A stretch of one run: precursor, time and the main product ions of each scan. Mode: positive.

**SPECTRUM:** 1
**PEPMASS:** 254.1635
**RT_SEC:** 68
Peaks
125.071  0.08
133.103  0.05
150.097  0.08
155.072  0.04
167.079  0.05
167.116  0.16
194.128  0.10
195.111  1.00
196.094  0.07
196.115  0.08
209.933  0.07
234.935  0.04
237.135  0.09
237.971  0.03
239.106  0.09
252.138  0.04

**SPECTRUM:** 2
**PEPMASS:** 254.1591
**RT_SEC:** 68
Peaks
120.052  0.03
125.069  0.13
126.053  0.02
151.095  0.02
158.927  0.03
167.121  0.03
173.209  0.03
191.021  0.03
194.125  0.04
195.111  0.63
196.112  0.15
203.941  0.02
212.138  0.02
213.923  0.02
226.953  0.02
230.975  0.04
234.947  0.02
237.140  0.09
238.119  0.02
239.143  0.03
254.161  1.00

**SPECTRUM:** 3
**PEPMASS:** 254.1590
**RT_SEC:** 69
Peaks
93.069  0.03
125.070  0.11
128.073  0.02
128.987  0.02
167.120  0.07
168.127  0.02
177.022  0.03
180.928  0.03
181.173  0.03
193.093  0.04
194.129  0.06
195.086  0.03
195.112  0.55
196.110  0.02
201.015  0.03
215.054  0.05
230.987  0.03
231.935  0.03
234.947  0.06
237.083  0.04
237.129  0.05
238.119  0.07
238.978  0.04
254.159  1.00

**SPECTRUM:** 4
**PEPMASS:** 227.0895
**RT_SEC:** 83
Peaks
84.043  0.21
125.063  0.06
133.965  0.06
135.079  0.06
147.119  0.09
161.941  0.05
181.096  0.27
182.103  0.09
193.115  0.12
198.960  0.05
204.965  0.07
205.009  0.06
209.090  1.00
209.193  0.07

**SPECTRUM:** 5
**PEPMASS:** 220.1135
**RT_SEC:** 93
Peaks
90.052  0.31
98.024  0.13
124.078  0.06
130.007  0.07
163.037  0.07
180.970  0.07
189.123  0.10
196.002  0.05
201.123  0.05
202.107  0.19
220.115  1.00

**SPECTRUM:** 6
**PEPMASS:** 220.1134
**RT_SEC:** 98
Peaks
87.042  0.07
90.053  0.27
91.056  0.08
95.049  0.09
103.077  0.06
113.057  0.06
116.030  0.13
119.948  0.06
124.075  0.05
130.061  0.06
130.085  0.05
134.957  0.06
142.083  0.08
152.929  0.07
154.082  0.06
155.118  0.08
159.012  0.12
173.125  0.08
180.946  0.07
184.095  0.20
195.939  0.06
196.945  0.13
202.035  0.09
202.106  0.64
203.111  0.04
203.177  0.06
204.049  0.06
209.983  0.12
218.114  0.08
220.114  1.00

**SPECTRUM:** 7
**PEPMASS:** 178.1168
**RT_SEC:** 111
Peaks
85.064  0.21
91.048  0.35
119.049  1.00
120.022  0.26
120.050  0.25
130.961  0.22
133.035  0.15
136.015  0.13
158.957  0.17

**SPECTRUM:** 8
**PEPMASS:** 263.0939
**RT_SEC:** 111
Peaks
84.041  0.08
144.048  0.08
147.076  0.06
149.082  0.08
164.039  0.09
184.028  0.09
185.085  0.10
188.142  0.06
195.962  0.07
199.095  0.10
213.927  0.05
216.144  0.06
217.058  0.06
222.053  0.08
232.078  0.32
233.084  0.06
234.030  0.06
236.114  0.06
240.153  0.09
244.055  0.12
244.120  0.06
246.130  0.09
247.111  0.07
249.923  0.11
261.093  0.09
261.134  0.18
263.098  1.00

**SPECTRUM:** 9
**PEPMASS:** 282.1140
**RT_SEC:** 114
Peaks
82.943  0.03
95.058  0.03
97.101  0.02
110.070  0.32
111.071  0.04
122.072  0.06
123.078  1.00
124.085  0.52
125.088  0.14
125.127  0.02
138.077  0.03
144.045  0.02
147.080  0.02
148.087  0.04
155.049  0.02
190.952  0.03
209.066  0.02
216.116  0.03
221.138  0.14
223.091  0.03
232.123  0.03
238.882  0.03
240.037  0.03
242.021  0.03
242.065  0.03
245.129  0.02
249.134  0.07
250.140  0.05
253.115  0.07
254.118  0.06
260.135  0.03
265.117  0.04
266.110  0.05
273.083  0.02
277.132  0.03
282.111  0.19

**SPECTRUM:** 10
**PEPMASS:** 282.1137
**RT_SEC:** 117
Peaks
82.052  0.02
110.070  0.52
111.073  0.05
123.078  1.00
124.086  0.96
125.088  0.08
137.079  0.05
139.097  0.03
144.045  0.03
204.113  0.04
221.140  0.19
223.102  0.02
249.131  0.08
253.109  0.15
254.116  0.09
282.114  0.35

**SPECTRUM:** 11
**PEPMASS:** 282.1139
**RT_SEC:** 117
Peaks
110.070  0.46
111.071  0.04
123.078  1.00
124.085  0.94
125.088  0.04
137.081  0.05
139.098  0.03
144.047  0.05
204.112  0.03
221.139  0.16
249.134  0.05
253.110  0.13
254.117  0.08
282.115  0.23

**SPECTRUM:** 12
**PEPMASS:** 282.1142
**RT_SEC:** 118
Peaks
110.070  0.52
111.074  0.02
123.077  0.94
124.085  1.00
125.088  0.07
137.080  0.03
139.098  0.02
144.047  0.03
204.112  0.02
221.139  0.16
222.144  0.03
223.100  0.04
249.133  0.04
253.111  0.15
254.116  0.06
282.114  0.29

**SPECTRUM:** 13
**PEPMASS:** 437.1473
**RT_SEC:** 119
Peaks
121.029  0.08
122.070  0.34
134.061  0.07
150.061  0.07
167.085  0.12
178.024  0.07
186.891  0.05
203.144  0.06
209.074  0.07
230.186  0.07
237.211  0.07
250.136  0.07
251.101  0.05
271.036  0.07
273.042  0.06
280.069  0.07
288.892  0.10
289.006  0.08
290.030  0.05
307.054  0.05
309.978  0.09
318.914  0.09
319.151  0.06
321.110  0.05
324.910  0.05
337.082  0.08
339.131  0.10
340.231  0.08
354.204  0.07
377.122  0.07
378.124  0.08
400.176  0.10
404.134  0.06
415.076  0.09
435.138  0.11
437.149  1.00

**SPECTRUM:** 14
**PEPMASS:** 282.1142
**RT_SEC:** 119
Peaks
110.070  0.48
111.073  0.02
123.078  0.85
124.085  1.00
125.088  0.09
137.082  0.03
139.096  0.02
144.047  0.03
204.112  0.03
221.138  0.13
222.140  0.02
249.133  0.04
253.111  0.14
254.116  0.06
282.115  0.25

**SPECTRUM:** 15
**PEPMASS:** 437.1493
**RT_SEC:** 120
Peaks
118.083  0.04
122.070  0.33
123.073  0.03
136.073  0.04
139.098  0.04
144.069  0.05
159.111  0.05
183.087  0.04
185.091  0.03
200.102  0.05
207.041  0.04
237.084  0.06
246.083  0.04
249.093  0.04
249.833  0.04
262.104  0.05
271.060  0.04
272.074  0.05
282.021  0.04
287.037  0.04
292.081  0.05
297.084  0.05
324.087  0.04
340.064  0.04
340.199  0.05
379.091  0.04
379.851  0.06
389.080  0.04
393.926  0.04
403.014  0.04
404.804  0.04
417.188  0.04
418.176  0.05
423.144  0.05
435.190  0.04
437.147  1.00

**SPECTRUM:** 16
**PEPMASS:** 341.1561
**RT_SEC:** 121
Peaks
80.046  0.04
95.046  0.04
105.905  0.05
109.101  0.04
123.077  0.04
128.061  0.05
129.101  0.04
136.059  0.07
154.073  0.09
169.080  0.05
170.119  0.05
175.105  0.04
182.115  0.05
184.940  0.05
190.029  0.05
191.022  0.04
192.078  0.09
205.072  0.06
220.115  0.12
231.104  0.06
236.098  0.18
238.107  0.10
242.969  0.05
246.039  0.04
252.145  0.04
260.077  0.06
262.151  0.04
264.093  0.30
276.137  0.05
282.106  0.28
283.107  0.06
293.164  0.07
296.080  0.04
325.140  0.05
332.148  0.04
341.158  1.00

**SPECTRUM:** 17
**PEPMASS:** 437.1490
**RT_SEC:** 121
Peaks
86.058  0.09
116.069  0.08
122.070  0.43
124.014  0.07
124.081  0.07
128.068  0.08
132.100  0.05
136.971  0.11
144.045  0.06
145.015  0.08
161.086  0.06
170.027  0.05
199.040  0.07
210.083  0.07
214.914  0.06
229.064  0.06
235.059  0.08
238.076  0.07
247.090  0.05
249.141  0.07
254.183  0.06
274.055  0.11
277.015  0.07
289.089  0.05
296.108  0.05
327.068  0.05
338.911  0.09
355.949  0.06
365.017  0.11
397.122  0.06
399.228  0.05
413.650  0.12
434.213  0.08
435.068  0.07
435.141  0.07
437.146  1.00

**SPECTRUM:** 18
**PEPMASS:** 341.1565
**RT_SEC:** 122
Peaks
84.079  0.03
125.068  0.02
135.057  0.02
137.060  0.02
153.064  0.04
159.093  0.02
163.048  0.02
181.063  0.02
191.019  0.02
192.075  0.07
205.064  0.02
218.093  0.09
219.093  0.02
220.067  0.03
220.107  0.06
228.131  0.02
236.102  0.12
237.105  0.02
238.084  0.06
240.104  0.04
260.076  0.02
264.070  0.03
264.096  0.13
265.095  0.02
282.105  0.14
283.111  0.02
287.352  0.02
297.130  0.02
302.105  0.02
306.002  0.02
306.086  0.02
306.110  0.02
307.020  0.02
323.143  0.02
333.683  0.03
341.155  1.00

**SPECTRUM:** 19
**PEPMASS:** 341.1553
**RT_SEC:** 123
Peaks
118.085  0.02
125.022  0.02
127.112  0.02
136.065  0.02
146.107  0.02
153.063  0.07
163.049  0.02
163.126  0.02
168.960  0.02
181.062  0.05
182.059  0.02
192.075  0.02
193.079  0.02
205.078  0.03
207.076  0.02
218.091  0.06
220.068  0.05
220.107  0.06
221.107  0.02
236.104  0.11
238.084  0.04
240.107  0.05
255.152  0.02
264.096  0.07
265.038  0.02
265.100  0.03
280.145  0.02
282.108  0.17
283.113  0.03
302.112  0.02
325.099  0.02
329.112  0.02
334.156  0.02
339.078  0.02
339.253  0.02
341.157  1.00

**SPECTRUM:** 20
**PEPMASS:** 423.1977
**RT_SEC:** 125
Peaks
110.071  0.13
155.999  0.09
178.108  0.08
187.065  0.07
187.175  0.07
191.064  0.08
191.095  0.07
193.071  0.15
207.086  0.14
217.068  0.07
231.079  0.09
235.082  0.42
236.079  0.11
237.079  0.06
264.130  0.06
274.091  0.07
283.038  0.06
284.174  0.10
292.100  0.46
302.163  0.11
306.045  0.09
306.807  0.06
313.094  0.06
333.660  0.11
335.109  0.06
338.667  0.07
341.128  0.07
349.265  0.07
359.033  0.06
377.202  0.07
377.966  0.11
384.670  0.07
403.087  0.10
405.067  0.09
421.111  0.10
423.193  1.00

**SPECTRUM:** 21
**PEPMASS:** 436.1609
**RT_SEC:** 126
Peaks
110.066  0.09
115.017  0.09
122.069  0.68
123.077  0.35
126.093  0.09
139.053  0.10
139.099  0.08
162.085  0.09
167.093  0.10
174.103  0.07
175.111  0.07
181.103  0.07
199.066  0.08
201.790  0.09
218.106  0.13
225.118  0.08
227.073  0.11
237.070  0.08
243.114  0.09
247.064  0.07
255.130  0.08
257.111  0.08
264.061  0.10
271.000  0.08
271.066  0.07
276.149  0.08
301.966  0.08
324.137  0.08
345.971  0.08
377.768  0.10
391.125  0.11
393.154  0.09
404.751  0.08
412.176  0.09
434.129  0.10
436.164  1.00

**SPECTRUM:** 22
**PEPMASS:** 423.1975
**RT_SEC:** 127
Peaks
142.090  0.03
150.049  0.02
165.080  0.05
179.095  0.03
182.110  0.03
190.060  0.07
191.058  0.03
193.069  0.04
206.962  0.03
207.055  0.02
207.086  0.04
217.074  0.08
218.053  0.04
226.150  0.03
235.082  0.28
236.082  0.04
238.005  0.04
246.089  0.03
263.116  0.03
271.085  0.03
292.101  0.17
293.118  0.03
299.055  0.03
302.184  0.03
306.054  0.03
309.159  0.02
340.127  0.03
348.174  0.03
378.171  0.03
381.054  0.02
400.220  0.03
401.146  0.03
405.184  0.06
411.669  0.03
421.112  0.04
423.197  1.00

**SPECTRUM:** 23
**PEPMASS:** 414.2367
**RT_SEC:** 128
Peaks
83.084  0.05
132.096  0.05
139.084  0.14
140.090  0.08
150.058  0.09
166.084  0.04
167.079  0.15
181.094  0.05
184.107  0.07
195.075  0.04
198.122  0.06
209.090  0.12
223.134  0.05
224.053  0.05
226.115  0.21
227.110  0.06
249.979  0.04
255.143  0.05
259.913  0.05
266.115  0.07
267.107  0.06
281.111  0.04
283.144  0.08
293.083  0.05
310.760  0.06
315.194  0.05
322.180  0.04
326.091  0.08
328.039  0.09
336.125  0.05
355.103  0.05
371.065  0.06
373.068  0.05
377.148  0.04
407.806  0.08
414.232  1.00

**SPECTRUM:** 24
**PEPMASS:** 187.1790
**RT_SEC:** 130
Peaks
85.064  0.08
86.095  0.11
87.099  0.05
103.119  0.13
114.969  0.05
123.116  0.05
124.000  0.06
127.084  0.03
128.934  0.08
144.992  0.06
145.927  0.14
147.041  0.06
159.968  0.04
163.941  0.10
166.907  0.07
170.154  0.21
171.155  0.06
173.949  0.05
175.015  0.05
181.950  0.11
187.179  1.00

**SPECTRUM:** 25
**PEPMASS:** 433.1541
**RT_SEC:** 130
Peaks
82.054  0.10
96.079  0.08
110.073  0.16
111.070  0.07
120.076  0.07
122.069  0.22
123.076  0.49
124.083  0.25
125.090  0.10
139.094  0.08
140.098  0.08
155.045  0.08
159.074  0.08
173.096  0.07
198.063  0.07
202.122  0.08
221.136  0.13
223.099  0.07
237.006  0.08
253.110  0.30
263.100  0.08
264.085  0.07
281.107  0.40
282.112  0.31
301.159  0.09
312.035  0.09
314.085  0.34
315.086  0.10
316.088  0.07
316.146  0.10
337.941  0.10
365.109  0.08
372.969  0.07
431.108  1.00
431.209  0.08
433.150  0.74

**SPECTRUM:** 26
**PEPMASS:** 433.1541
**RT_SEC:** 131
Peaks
110.072  0.16
122.071  0.04
123.080  0.22
124.085  0.32
125.093  0.05
139.099  0.03
140.066  0.06
167.125  0.04
186.075  0.03
189.112  0.03
204.111  0.03
205.034  0.04
205.111  0.06
210.093  0.04
219.117  0.07
222.136  0.07
230.111  0.04
231.180  0.03
249.129  0.08
251.093  0.04
253.113  0.27
254.110  0.08
264.310  0.04
281.102  0.21
282.114  0.21
283.121  0.09
300.148  0.03
314.079  0.15
324.147  0.04
350.107  0.04
382.022  0.03
397.108  0.04
417.174  0.03
430.677  0.03
431.103  0.70
433.154  1.00

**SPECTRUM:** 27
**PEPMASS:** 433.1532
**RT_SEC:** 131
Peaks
110.071  0.19
122.071  0.07
123.078  0.30
124.085  0.44
129.064  0.02
132.063  0.03
137.080  0.04
140.070  0.04
151.036  0.03
167.092  0.03
195.060  0.03
204.106  0.04
221.133  0.03
221.174  0.02
223.100  0.03
224.957  0.03
229.124  0.02
230.085  0.03
253.109  0.04
281.106  0.26
282.112  0.09
283.121  0.03
287.129  0.02
290.152  0.02
300.164  0.03
301.110  0.02
301.154  0.02
314.083  0.06
336.078  0.02
344.089  0.02
368.683  0.03
376.790  0.02
431.004  0.04
431.106  0.25
431.193  0.03
433.152  1.00

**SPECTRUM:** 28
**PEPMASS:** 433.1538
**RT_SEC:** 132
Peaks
81.067  0.02
110.070  0.16
120.077  0.02
122.028  0.03
123.077  0.50
124.085  0.33
140.102  0.04
159.010  0.02
161.080  0.02
166.086  0.02
182.064  0.02
188.025  0.02
201.116  0.02
218.099  0.02
221.138  0.08
225.046  0.02
245.933  0.02
248.137  0.02
249.136  0.02
250.131  0.02
253.113  0.07
254.114  0.05
258.234  0.02
265.115  0.02
281.102  0.15
282.101  0.03
283.125  0.03
290.144  0.03
314.090  0.05
340.129  0.03
375.085  0.03
382.010  0.02
414.194  0.02
431.104  0.14
431.220  0.03
433.153  1.00

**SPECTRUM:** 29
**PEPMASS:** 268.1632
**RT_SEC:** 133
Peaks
99.977  0.08
103.073  0.06
123.079  0.07
125.069  0.07
136.049  0.07
139.043  0.07
152.108  0.06
157.064  0.09
174.045  0.12
193.090  0.06
194.093  0.05
209.126  0.72
210.989  0.05
224.989  0.09
225.021  0.09
226.045  0.08
226.156  0.07
229.083  0.07
249.911  0.10
266.156  0.09
268.165  1.00

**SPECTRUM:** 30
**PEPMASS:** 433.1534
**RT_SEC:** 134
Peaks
82.051  0.02
110.069  0.15
123.077  0.53
124.085  0.28
125.091  0.02
134.085  0.04
135.064  0.02
135.115  0.02
144.054  0.02
175.088  0.03
186.077  0.02
198.969  0.02
204.108  0.03
205.067  0.02
221.138  0.10
245.004  0.02
249.132  0.03
251.186  0.03
253.114  0.06
262.089  0.02
281.108  0.03
282.103  0.02
282.130  0.03
301.153  0.03
314.077  0.02
321.154  0.03
358.048  0.02
387.285  0.02
390.066  0.03
397.147  0.03
410.871  0.03
415.184  0.03
429.158  0.03
431.228  0.04
431.264  0.02
433.153  1.00

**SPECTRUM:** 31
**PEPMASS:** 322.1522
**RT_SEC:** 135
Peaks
75.054  0.06
85.077  0.09
124.079  0.04
136.073  0.12
160.077  0.04
161.000  0.04
164.070  0.40
165.077  0.06
179.849  0.07
182.080  0.48
185.004  0.09
185.044  0.05
187.094  0.07
189.087  0.05
195.116  0.05
208.053  0.05
242.089  0.08
245.172  0.03
277.105  0.04
280.050  0.08
282.112  0.05
292.091  0.05
301.787  0.07
303.139  1.00
304.148  0.20
305.105  0.04
315.103  0.06
322.153  0.24

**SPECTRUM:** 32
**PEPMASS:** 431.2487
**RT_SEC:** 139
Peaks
110.068  0.11
116.068  0.06
131.074  0.13
132.066  0.24
147.053  0.08
155.112  0.08
159.077  0.08
173.128  0.18
181.087  0.07
183.113  0.11
192.048  0.07
192.063  0.09
197.042  0.10
201.121  0.17
204.034  0.08
205.051  0.07
209.169  0.09
227.101  0.13
231.139  0.08
248.124  0.09
254.183  0.07
281.103  0.08
282.106  0.15
282.179  0.89
300.192  0.34
318.166  0.14
330.858  0.07
349.185  0.12
350.074  0.07
359.258  0.08
367.024  0.10
388.200  0.08
405.822  0.09
410.074  0.08
417.737  0.09
431.254  1.00

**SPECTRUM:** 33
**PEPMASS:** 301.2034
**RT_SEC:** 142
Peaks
89.058  0.39
107.065  0.02
133.084  0.35
177.111  0.12
195.121  0.03
221.136  0.02
239.145  0.04
283.173  1.00
284.176  0.11
285.183  0.04

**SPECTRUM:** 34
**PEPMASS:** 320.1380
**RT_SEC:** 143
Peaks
245.086  0.04
261.129  0.67
262.131  0.06
320.138  1.00

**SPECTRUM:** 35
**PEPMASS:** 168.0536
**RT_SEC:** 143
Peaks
84.959  0.10
102.967  0.06
113.059  0.05
114.997  0.04
117.034  0.05
125.985  0.11
132.977  0.03
139.053  0.19
143.993  0.06
145.052  0.06
146.040  0.04
148.055  0.11
150.065  0.04
159.029  0.06
162.996  0.04
163.029  0.05
168.052  1.00

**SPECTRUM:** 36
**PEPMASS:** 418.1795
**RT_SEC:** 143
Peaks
86.059  0.09
86.095  0.11
97.928  0.05
124.038  0.05
142.091  0.08
143.078  0.05
156.071  0.04
166.092  0.07
173.092  0.05
184.091  0.09
189.084  1.00
190.093  0.14
194.072  0.05
202.110  0.20
204.145  0.04
218.113  0.04
221.087  0.06
247.106  0.04
250.940  0.06
252.102  0.07
260.940  0.05
273.101  0.05
283.063  0.09
287.154  0.05
287.848  0.05
330.088  0.05
335.823  0.06
336.671  0.08
361.213  0.07
366.106  0.05
376.954  0.07
380.191  0.06
387.229  0.06
404.053  0.05
416.149  0.06
418.182  0.05

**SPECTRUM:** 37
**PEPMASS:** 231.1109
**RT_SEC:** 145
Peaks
102.055  0.03
117.072  0.04
125.918  0.03
130.064  0.17
130.082  0.04
131.069  0.05
132.077  0.03
136.074  0.03
143.072  0.20
144.075  0.09
145.083  0.10
154.065  0.07
155.057  0.04
157.089  0.08
158.096  1.00
159.005  0.03
159.100  0.19
160.164  0.03
167.044  0.05
167.073  0.12
168.081  0.13
186.092  0.04
187.054  0.05
187.122  0.12
188.065  0.08
191.032  0.03
202.084  0.04
210.111  0.08
214.085  0.37
215.092  0.06
218.075  0.04
231.109  0.51

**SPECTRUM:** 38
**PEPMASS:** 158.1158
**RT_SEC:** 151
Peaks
84.078  0.10
97.062  0.11
106.990  0.04
114.958  0.05
116.973  0.03
125.002  0.08
128.951  0.07
134.112  0.06
139.075  0.03
140.114  0.04
143.071  0.03
155.025  0.06
155.042  0.04
158.116  1.00

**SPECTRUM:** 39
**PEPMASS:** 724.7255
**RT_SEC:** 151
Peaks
83.047  0.09
100.075  0.29
100.113  0.19
101.115  0.14
113.104  0.08
118.084  0.19
126.092  0.19
139.131  0.11
144.101  1.00
151.072  0.08
154.075  0.08
155.110  0.11
255.114  0.08
279.107  0.08
283.116  0.08
303.109  0.09
343.081  0.08
379.110  0.13
383.141  0.08
390.177  0.09
421.198  0.08
423.042  0.07
429.059  0.07
451.162  0.09
462.443  0.09
512.011  0.10
525.248  0.07
572.172  0.08
572.657  0.10
621.184  0.07
636.261  0.08
637.587  0.08
651.030  0.08
658.177  0.10
715.273  0.08
721.191  0.12

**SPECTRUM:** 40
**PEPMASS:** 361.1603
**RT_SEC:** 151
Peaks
84.080  0.07
86.062  0.07
86.095  0.20
87.098  0.08
117.016  0.07
123.074  0.06
130.054  0.07
130.084  0.06
132.065  1.00
132.098  0.06
150.091  0.06
167.064  0.06
169.065  0.05
184.095  0.26
186.112  0.07
190.950  0.09
202.105  0.35
222.933  0.08
223.091  0.06
242.118  0.10
245.088  0.06
275.115  0.07
277.807  0.08
282.119  0.06
297.025  0.05
304.045  0.06
315.138  0.06
316.183  0.05
320.165  0.06
324.162  0.06
336.165  0.06
343.142  0.05
343.190  0.06
347.048  0.06
352.161  0.07
359.173  0.06

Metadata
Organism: Homo sapiens
Mass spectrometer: maXis impact HD
Study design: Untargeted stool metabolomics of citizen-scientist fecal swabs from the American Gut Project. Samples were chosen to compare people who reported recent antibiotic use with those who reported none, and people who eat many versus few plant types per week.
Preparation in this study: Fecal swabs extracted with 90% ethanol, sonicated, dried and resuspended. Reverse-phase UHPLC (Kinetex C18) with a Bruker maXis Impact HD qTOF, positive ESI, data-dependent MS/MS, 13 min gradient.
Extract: 90% ethanol-water
Material: stool (fecal swab)
Method: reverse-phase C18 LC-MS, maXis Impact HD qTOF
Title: American Gut Phase 1 - Metabolomics
